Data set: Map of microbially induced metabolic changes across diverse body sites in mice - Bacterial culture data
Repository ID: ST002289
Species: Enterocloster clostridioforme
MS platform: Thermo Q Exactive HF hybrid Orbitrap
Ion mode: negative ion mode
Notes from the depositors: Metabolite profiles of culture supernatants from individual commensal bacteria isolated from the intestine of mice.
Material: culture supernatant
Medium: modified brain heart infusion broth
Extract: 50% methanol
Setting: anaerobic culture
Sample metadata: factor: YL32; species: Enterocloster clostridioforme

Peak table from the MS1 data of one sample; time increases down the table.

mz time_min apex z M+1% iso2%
417.216 6.82 9.4e4 1 21 -
294.802 6.82 8.1e4 - - -
346.815 6.82 6.3e4 - - -
290.854 6.82 5.8e4 - - -
236.844 6.82 5.3e4 - - -
453.192 6.82 5.3e4 1 21 37
404.774 6.82 3.6e4 - - -
348.812 6.82 3.3e4 - - -
279.058 6.82 2.7e4 - - -
119.946 6.82 2.2e4 - - -
364.786 6.82 1.9e4 - - -
164.909 6.82 1.8e4 - - -
394.975 6.82 1.7e4 - - -
462.732 6.82 1.7e4 - - -
238.841 6.82 1.7e4 - - -
368.175 6.82 1.7e4 - - -
357.213 6.82 1.6e4 - - -
318.808 6.82 1.3e4 - - -
488.735 6.82 1.3e4 - - -
478.706 6.82 1.2e4 - - -
374.815 6.82 1.2e4 - - -
446.020 6.82 1.1e4 - - -
128.877 6.83 8.5e4 - - -
304.831 6.83 7.1e4 - - -
419.205 6.83 6.3e4 1 22 37
356.844 6.83 6.1e4 - - -
344.818 6.83 5.0e4 - - -
246.872 6.83 4.6e4 - - -
337.017 6.83 4.3e4 - - -
362.789 6.83 3.7e4 - - -
232.896 6.83 3.2e4 - - -
358.841 6.83 2.7e4 - - -
317.032 6.83 2.6e4 - - -
325.064 6.83 2.5e4 - - -
430.776 6.83 2.3e4 - - -
501.142 6.83 2.0e4 - - -
406.771 6.83 1.9e4 - - -
174.864 6.83 1.7e4 - - -
324.019 6.83 1.5e4 - - -
259.953 6.83 1.4e4 - - -
517.184 6.83 1.4e4 - - -
208.934 6.83 1.3e4 - - -
316.857 6.83 1.2e4 - - -
557.103 6.83 1.2e4 - - -
396.823 6.83 1.1e4 - - -
644.197 6.83 1.1e4 - - -
302.834 6.84 7.4e4 - - -
529.283 6.84 6.9e4 - - -
354.847 6.84 6.8e4 - - -
244.875 6.84 6.5e4 - - -
388.062 6.84 5.1e4 - - -
190.042 6.84 4.1e4 - - -
370.821 6.84 3.7e4 - - -
422.834 6.84 3.3e4 - - -
372.818 6.84 3.1e4 - - -
412.806 6.84 3.1e4 - - -
499.145 6.84 3.1e4 - - -
267.984 6.84 3.0e4 - - -
306.828 6.84 2.6e4 - - -
440.805 6.84 2.5e4 - - -
509.173 6.84 2.4e4 - - -
186.917 6.84 2.2e4 - - -
402.777 6.84 2.0e4 - - -
428.779 6.84 1.9e4 - - -
416.800 6.84 1.7e4 - - -
490.821 6.84 1.7e4 - - -
472.761 6.84 1.6e4 - - -
328.836 6.84 1.5e4 - - -
426.828 6.84 1.3e4 - - -
74.962 6.84 1.2e4 - - -
320.805 6.84 1.2e4 - - -
474.758 6.84 1.2e4 - - -
148.979 6.84 1.2e4 - - -
297.892 6.84 1.1e4 - - -
480.793 6.84 1.1e4 - - -
500.761 6.84 9.9e3 - - -
364.197 6.86 7.8e4 - - -
556.311 6.86 3.9e4 - - -
424.831 6.86 3.5e4 - - -
414.803 6.86 3.4e4 - - -
300.883 6.86 3.2e4 - - -
170.079 6.86 3.0e4 - - -
397.244 6.86 2.5e4 - - -
318.119 6.86 1.9e4 - - -
456.049 6.86 1.9e4 - - -
415.200 6.86 1.8e4 - - -
519.202 6.86 1.7e4 - - -
317.147 6.86 1.6e4 - - -
347.045 6.86 1.6e4 - - -
112.977 6.86 1.5e4 - - -
496.766 6.86 1.5e4 - - -
384.225 6.86 1.2e4 - - -
322.152 6.86 1.1e4 - - -
225.060 6.86 1.1e4 - - -
432.773 6.86 1.1e4 - - -
314.860 6.87 6.0e4 - - -
227.139 6.87 5.5e4 - - -
286.176 6.87 5.3e4 - - -
586.239 6.87 4.0e4 1 30 32
146.982 6.87 3.4e4 - - -
450.834 6.87 2.3e4 - - -
390.059 6.87 1.8e4 - - -
92.920 6.87 1.7e4 - - -
498.764 6.87 1.2e4 - - -
270.878 6.87 1.0e4 - - -
178.903 6.87 9.9e3 - - -
564.257 6.87 9.8e3 - - -
312.863 6.88 8.5e4 - - -
256.901 6.88 3.4e4 - - -
382.847 6.88 3.1e4 - - -
229.155 6.88 2.5e4 - - -
438.808 6.88 2.4e4 - - -
492.818 6.88 1.7e4 - - -
482.790 6.88 1.4e4 - - -
506.795 6.88 1.3e4 - - -
306.844 6.88 1.1e4 - - -
374.831 6.88 1.0e4 - - -
104.973 6.88 1.0e4 - - -
366.873 6.89 7.1e4 - - -
157.870 6.89 3.5e4 - - -
296.064 6.89 2.7e4 - - -
102.976 6.89 2.7e4 - - -
508.792 6.89 1.4e4 - - -
302.161 6.89 1.2e4 - - -
380.850 6.90 5.3e4 - - -
432.863 6.90 5.1e4 - - -
434.860 6.90 3.8e4 - - -
448.837 6.90 3.4e4 - - -
112.993 6.90 1.6e4 - - -
112.975 6.90 1.3e4 - - -
324.888 6.91 4.3e4 - - -
316.873 6.91 3.7e4 - - -
248.886 6.91 3.0e4 - - -
392.876 6.91 2.9e4 - - -
500.850 6.91 2.5e4 - - -
502.847 6.91 2.2e4 - - -
516.824 6.91 2.0e4 - - -
406.852 6.91 2.0e4 - - -
474.839 6.91 1.9e4 - - -
518.821 6.91 1.6e4 - - -
568.837 6.91 1.5e4 - - -
332.163 6.91 1.5e4 - - -
584.811 6.91 1.3e4 - - -
318.870 6.91 1.1e4 - - -
570.834 6.91 1.1e4 - - -
390.879 6.92 8.8e4 - - -
458.866 6.92 7.7e4 - - -
510.879 6.92 4.9e4 - - -
526.853 6.92 4.0e4 - - -
384.860 6.92 2.8e4 - - -
159.869 6.92 2.4e4 - - -
460.863 6.92 2.3e4 - - -
112.977 6.92 2.0e4 - - -
512.876 6.92 1.9e4 - - -
459.993 6.92 1.7e4 - - -
514.268 6.92 1.5e4 - - -
392.006 6.92 1.5e4 - - -
654.226 6.92 1.1e4 - - -
301.970 6.92 1.0e4 - - -
180.066 6.93 3.1e4 - - -
112.995 6.93 2.1e4 - - -
338.865 6.93 1.9e4 - - -
528.850 6.93 1.7e4 - - -
303.971 6.93 1.3e4 - - -
662.827 6.93 1.3e4 - - -
595.968 6.93 1.1e4 - - -
199.077 6.94 4.2e4 - - -
169.069 6.94 3.0e4 - - -
527.213 6.94 2.5e4 - - -
594.840 6.94 2.3e4 - - -
254.161 6.94 2.2e4 - - -
112.994 6.94 1.7e4 - - -
214.048 6.94 1.6e4 - - -
542.827 6.94 1.5e4 - - -
485.996 6.94 1.5e4 - - -
351.150 6.94 1.3e4 - - -
646.853 6.94 1.3e4 - - -
429.092 6.94 1.2e4 - - -
436.019 6.94 1.1e4 - - -
282.035 6.94 1.1e4 - - -
621.970 6.94 1.0e4 - - -
334.048 6.95 8.6e4 1 10 -
402.035 6.95 5.9e4 - - -
470.022 6.95 4.3e4 1 15 -
344.003 6.95 4.2e4 - - -
361.105 6.95 4.2e4 - - -
411.990 6.95 3.5e4 - - -
664.255 6.95 3.4e4 - - -
578.866 6.95 2.9e4 - - -
328.113 6.95 2.8e4 - - -
605.997 6.95 2.3e4 - - -
673.984 6.95 1.7e4 - - -
350.022 6.95 1.6e4 - - -
216.134 6.95 1.5e4 - - -
418.009 6.95 1.5e4 - - -
368.032 6.95 1.4e4 - - -
732.242 6.95 1.3e4 - - -
553.983 6.95 1.3e4 - - -
295.126 6.95 1.2e4 - - -
419.137 6.95 1.1e4 - - -
350.095 6.95 1.1e4 - - -
274.021 6.95 1.0e4 - - -
416.881 6.96 4.7e4 - - -
534.064 6.96 2.5e4 - - -
479.977 6.96 2.4e4 - - -
538.009 6.96 2.2e4 - - -
547.965 6.96 1.6e4 - - -
556.046 6.96 1.4e4 - - -
209.066 6.96 1.1e4 - - -
412.204 6.96 1.1e4 - - -
367.905 6.96 1.1e4 - - -
615.952 6.96 1.0e4 - - -
466.077 6.97 7.5e4 1 13 -
588.895 6.97 6.4e4 1 12 -
348.894 6.97 5.7e4 - - -
130.957 6.97 5.3e4 - - -
344.217 6.97 4.1e4 - - -
484.868 6.97 3.9e4 - - -
159.869 6.97 3.7e4 - - -
420.072 6.97 3.5e4 - - -
462.876 6.97 3.2e4 - - -
280.907 6.97 3.1e4 - - -
552.855 6.97 2.9e4 - - -
410.863 6.97 2.9e4 - - -
488.059 6.97 2.7e4 - - -
482.051 6.97 2.0e4 - - -
656.882 6.97 1.9e4 - - -
129.975 6.97 1.8e4 - - -
292.985 6.97 1.7e4 - - -
620.843 6.97 1.6e4 - - -
550.038 6.97 1.2e4 - - -
360.972 6.97 1.2e4 - - -
130.963 6.97 1.0e4 - - -
113.307 6.97 1.0e4 - - -
152.977 6.97 9.8e3 - - -
604.869 6.99 5.1e4 - - -
259.981 6.99 3.7e4 - - -
327.968 6.99 3.3e4 - - -
334.176 6.99 3.1e4 1 21 -
672.856 6.99 2.0e4 - - -
395.955 6.99 1.5e4 - - -
324.906 6.99 1.4e4 - - -
224.998 6.99 1.3e4 - - -
463.942 6.99 1.2e4 - - -
602.052 6.99 1.2e4 - - -
112.665 6.99 1.2e4 - - -
346.061 6.99 9.9e3 - - -
181.965 7.00 1.5e4 - - -
287.970 7.00 1.3e4 - - -
159.869 7.01 3.6e4 - - -
112.977 7.01 2.3e4 - - -
434.100 7.01 1.1e4 - - -
402.163 7.01 9.8e3 - - -
278.074 7.02 3.0e4 - - -
626.978 7.02 2.0e4 - - -
678.991 7.02 1.6e4 - - -
151.996 7.02 1.6e4 - - -
694.965 7.02 1.5e4 - - -
484.985 7.02 1.4e4 - - -
552.973 7.02 1.3e4 - - -
277.014 7.02 1.1e4 - - -
79.957 7.02 1.1e4 - - -
491.004 7.03 7.4e4 1 13 -
543.017 7.03 7.1e4 1 20 -
329.027 7.03 7.0e4 1 11 27
261.040 7.03 5.5e4 - - -
429.152 7.03 4.5e4 1 28 -
293.051 7.03 4.4e4 - - -
611.004 7.03 3.8e4 - - -
558.991 7.03 3.7e4 1 21 -
349.011 7.03 3.6e4 - - -
497.139 7.03 3.4e4 - - -
397.014 7.03 3.2e4 - - -
225.063 7.03 2.6e4 - - -
416.998 7.03 2.5e4 - - -
565.127 7.03 2.1e4 - - -
263.037 7.03 2.1e4 - - -
116.050 7.03 1.8e4 - - -
112.978 7.03 1.6e4 - - -
633.114 7.03 1.5e4 - - -
309.024 7.03 1.4e4 - - -
272.066 7.03 1.2e4 - - -
345.001 7.03 1.1e4 - - -
438.990 7.03 1.0e4 - - -
506.977 7.03 9.8e3 - - -
113.008 7.04 8.6e4 - - -
488.187 7.04 2.2e4 - - -
465.001 7.04 1.7e4 - - -
249.087 7.04 1.1e4 - - -
342.875 7.05 2.2e4 - - -
150.055 7.05 2.1e4 - - -
530.863 7.05 1.5e4 - - -
556.174 7.05 1.3e4 - - -
478.850 7.05 1.2e4 - - -
206.048 7.05 1.1e4 - - -
376.186 7.06 4.4e4 1 18 -
444.173 7.06 1.2e4 - - -
298.941 7.06 1.1e4 - - -
409.309 7.06 1.0e4 - - -
249.807 7.07 2.9e4 - - -
471.280 7.07 2.4e4 1 31 -
260.915 7.07 1.4e4 - - -
493.262 7.07 1.0e4 - - -
569.255 7.09 2.0e4 1 26 -
192.928 7.11 2.9e4 - - -
100.040 7.11 1.4e4 - - -
253.142 7.11 1.2e4 - - -
232.004 7.12 9.2e4 1 5 7
293.973 7.12 8.3e4 1 7 6
401.196 7.12 7.0e4 1 22 -
367.978 7.12 5.3e4 1 9 -
487.979 7.12 4.5e4 1 13 -
299.991 7.12 3.7e4 - - -
206.001 7.12 3.5e4 - - -
435.965 7.12 3.4e4 - - -
361.960 7.12 3.4e4 - - -
356.138 7.12 2.5e4 - - -
387.062 7.12 2.4e4 - - -
429.947 7.12 2.3e4 - - -
149.042 7.12 1.6e4 - - -
455.049 7.12 1.4e4 - - -
273.988 7.12 1.3e4 - - -
646.255 7.12 1.2e4 - - -
341.975 7.12 1.2e4 - - -
639.927 7.12 1.1e4 - - -
207.998 7.12 1.1e4 - - -
217.029 7.12 1.0e4 - - -
299.113 7.13 7.2e4 1 14 20
112.962 7.13 5.8e4 - - -
555.966 7.13 2.5e4 - - -
429.216 7.13 2.5e4 - - -
503.952 7.13 2.3e4 - - -
397.018 7.13 2.1e4 - - -
345.119 7.13 2.1e4 - - -
288.122 7.13 1.7e4 - - -
497.934 7.13 1.7e4 - - -
260.056 7.13 1.5e4 - - -
571.940 7.13 1.3e4 - - -
623.953 7.13 1.2e4 - - -
409.963 7.13 9.9e3 - - -
112.995 7.14 1.6e4 - - -
129.962 7.14 1.6e4 - - -
188.035 7.14 1.2e4 - - -
113.009 7.15 3.8e4 - - -
343.197 7.15 1.3e4 - - -
248.079 7.16 1.0e4 - - -
373.175 7.16 9.8e3 - - -
352.085 7.18 3.4e4 - - -
239.103 7.18 2.6e4 - - -
318.148 7.18 2.0e4 - - -
328.902 7.18 1.5e4 - - -
256.919 7.18 1.0e4 - - -
298.176 7.18 1.0e4 - - -
113.008 7.19 7.3e4 - - -
191.928 7.19 1.9e4 - - -
112.978 7.20 1.7e4 - - -
364.186 7.21 2.1e4 1 22 -
180.875 7.21 1.7e4 - - -
192.932 7.21 1.1e4 - - -
112.963 7.22 7.3e4 - - -
286.103 7.22 1.2e4 - - -
112.995 7.23 1.1e4 - - -
249.807 7.25 5.6e4 - - -
261.123 7.25 5.3e4 1 13 -
351.040 7.25 5.3e4 1 11 -
192.928 7.25 3.7e4 - - -
191.931 7.25 2.5e4 - - -
185.056 7.25 2.1e4 - - -
419.028 7.25 1.9e4 1 15 -
305.035 7.25 1.8e4 - - -
320.160 7.25 1.6e4 - - -
487.015 7.25 1.1e4 - - -
367.014 7.25 1.1e4 - - -
237.048 7.25 1.0e4 - - -
238.130 7.25 1.0e4 - - -
316.186 7.26 7.9e4 1 14 -
402.116 7.26 4.0e4 1 11 -
144.943 7.26 3.0e4 - - -
299.918 7.26 2.0e4 - - -
299.027 7.26 1.6e4 - - -
384.173 7.26 1.5e4 - - -
112.977 7.26 1.4e4 - - -
90.009 7.26 1.1e4 - - -
470.223 7.26 1.1e4 - - -
147.941 7.26 1.1e4 - - -
316.737 7.27 4.5e4 - - -
112.963 7.28 5.5e4 - - -
277.118 7.28 2.2e4 - - -
112.994 7.28 1.3e4 - - -
331.103 7.29 7.6e4 - - -
113.007 7.29 5.6e4 - - -
188.932 7.29 4.8e4 - - -
112.963 7.29 4.7e4 - - -
521.184 7.29 4.3e4 1 24 -
192.928 7.29 3.9e4 - - -
391.197 7.29 1.9e4 - - -
311.048 7.31 5.0e4 1 10 -
226.801 7.31 4.0e4 - - -
333.030 7.31 2.9e4 1 11 -
226.799 7.31 2.3e4 - - -
